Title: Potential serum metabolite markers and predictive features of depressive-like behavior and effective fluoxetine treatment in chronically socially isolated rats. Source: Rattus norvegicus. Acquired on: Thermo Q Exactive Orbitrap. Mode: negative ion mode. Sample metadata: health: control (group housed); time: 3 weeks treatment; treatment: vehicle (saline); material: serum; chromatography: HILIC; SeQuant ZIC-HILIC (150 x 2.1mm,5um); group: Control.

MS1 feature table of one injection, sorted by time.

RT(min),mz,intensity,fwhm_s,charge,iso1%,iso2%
22.96,91.0292,1.9e5,46,-,-,-
22.96,188.9338,1.7e5,33,1,4,13
22.96,126.8822,1.6e5,46,-,-,-
22.96,336.8586,1.4e5,30,1,10,-
22.96,197.8903,1.0e5,27,-,-,-
22.96,180.9005,8.2e4,33,-,-,-
22.96,172.8686,8.0e4,46,-,-,-
22.96,204.9445,7.5e4,33,-,-,-
22.96,258.9157,6.9e4,40,-,-,-
22.96,123.9476,6.4e4,40,-,-,-
22.96,214.8805,4.8e4,30,-,-,-
22.96,191.9294,4.6e4,30,-,-,-
22.96,141.9136,3.8e4,27,-,-,-
22.96,199.8874,3.3e4,30,-,-,-
22.96,340.8353,2.9e4,27,-,-,-
22.96,224.9091,2.8e4,30,-,-,-
22.96,147.9402,2.4e4,40,-,-,-
22.96,103.9212,2.1e4,30,-,-,-
22.96,153.9010,2.1e4,27,-,-,-
22.96,100.9545,1.7e4,33,-,-,-
22.96,176.9258,1.7e4,46,-,-,-
22.96,123.9032,1.7e4,23,-,-,-
22.96,116.9657,1.6e4,23,-,-,-
22.96,106.9448,1.4e4,27,-,-,-
22.96,480.8095,1.3e4,27,-,-,-
22.96,77.0156,1.3e4,33,-,-,-
22.96,330.8071,1.3e4,27,-,-,-
22.96,326.8300,1.3e4,23,-,-,-
22.96,278.9807,1.2e4,53,-,-,-
22.96,186.9545,1.2e4,33,-,-,-
22.96,350.8739,1.1e4,43,-,-,-
22.96,124.8923,1.1e4,20,-,-,-
22.96,100.9060,1.0e4,77,-,-,-
22.96,104.9291,9.2e3,27,-,-,-
22.96,268.9347,8.8e3,23,-,-,-
22.96,168.8764,8.8e3,37,-,-,-
22.96,219.0150,8.4e3,53,-,-,-
22.96,92.9208,8.3e3,23,-,-,-
23.01,170.8717,1.2e5,43,-,-,-
23.01,122.8955,2.3e4,30,-,-,-
23.01,182.8972,2.2e4,37,-,-,-
23.01,105.9371,1.4e4,43,-,-,-
23.01,142.9651,9.5e3,43,-,-,-
23.01,163.9298,9.1e3,30,-,-,-
23.01,138.9081,8.4e3,33,-,-,-
23.07,89.0278,1.8e5,26,-,-,-
23.07,128.8793,1.0e5,40,-,-,-
23.07,144.9443,7.0e4,40,-,-,-
23.07,241.9164,3.4e4,43,-,-,-
23.07,234.9548,3.0e4,50,-,-,-
23.07,136.9109,2.9e4,33,-,-,-
23.07,129.9608,2.1e4,33,-,-,-
23.07,130.8763,1.9e4,30,-,-,-
23.07,205.9399,1.8e4,33,-,-,-
23.07,216.8773,1.3e4,37,-,-,-
23.07,87.9260,1.2e4,33,-,-,-
23.07,400.8874,1.2e4,53,-,-,-
23.07,127.8714,1.1e4,40,-,-,-
23.07,143.9106,1.0e4,33,-,-,-
23.07,224.9264,8.5e3,43,-,-,-
23.12,129.0570,3.0e5,13,-,-,-
23.12,144.9604,1.2e5,60,-,-,-
23.12,180.9183,6.7e4,63,-,-,-
23.12,232.9755,3.1e4,76,-,-,-
23.12,324.9239,2.1e4,213,-,-,-
23.12,402.8667,2.1e4,30,-,-,-
23.12,125.8744,1.7e4,57,-,-,-
23.12,338.8577,1.6e4,27,-,-,-
23.12,193.8777,1.2e4,40,-,-,-
23.12,394.8902,1.2e4,80,-,-,-
23.12,346.9680,9.0e3,53,-,-,-
23.12,199.0270,8.4e3,170,-,-,-
23.18,174.8657,1.4e4,37,-,-,-
23.18,94.0395,1.3e4,581,-,-,-
23.18,300.9627,1.2e4,130,-,-,-
23.18,103.9531,1.1e4,70,-,-,-
23.23,118.9054,2.2e5,17,-,-,-
23.29,392.9112,9.0e3,30,-,-,-
23.34,237.9035,8.3e3,76,-,-,-
23.40,145.0517,4.0e4,17,-,-,-
23.40,112.9909,1.8e4,63,-,-,-
23.51,129.0570,3.1e5,23,-,-,-
23.51,118.9054,2.4e5,20,-,-,-
23.51,92.9755,1.0e5,737,-,-,-
23.51,120.9025,8.3e4,43,-,-,-
23.51,71.0139,6.7e4,233,-,-,-
23.51,112.9838,1.3e4,46,-,-,-
23.56,132.8691,5.6e5,307,-,-,-
23.56,103.0411,5.2e5,37,-,-,-
23.56,160.8430,5.1e5,70,-,-,-
23.56,134.8663,4.2e5,532,-,-,-
23.56,116.9084,2.4e5,33,-,-,-
23.56,86.0002,1.3e5,37,-,-,-
23.56,138.8613,2.7e4,380,-,-,-
23.56,114.0210,2.2e4,391,-,-,-
23.56,129.0206,2.0e4,27,-,-,-
23.56,77.0157,1.3e4,53,-,-,-
23.56,173.1190,1.1e4,37,-,-,-
23.67,91.0293,1.9e5,153,-,-,-
23.67,89.0477,5.7e4,13,-,-,-
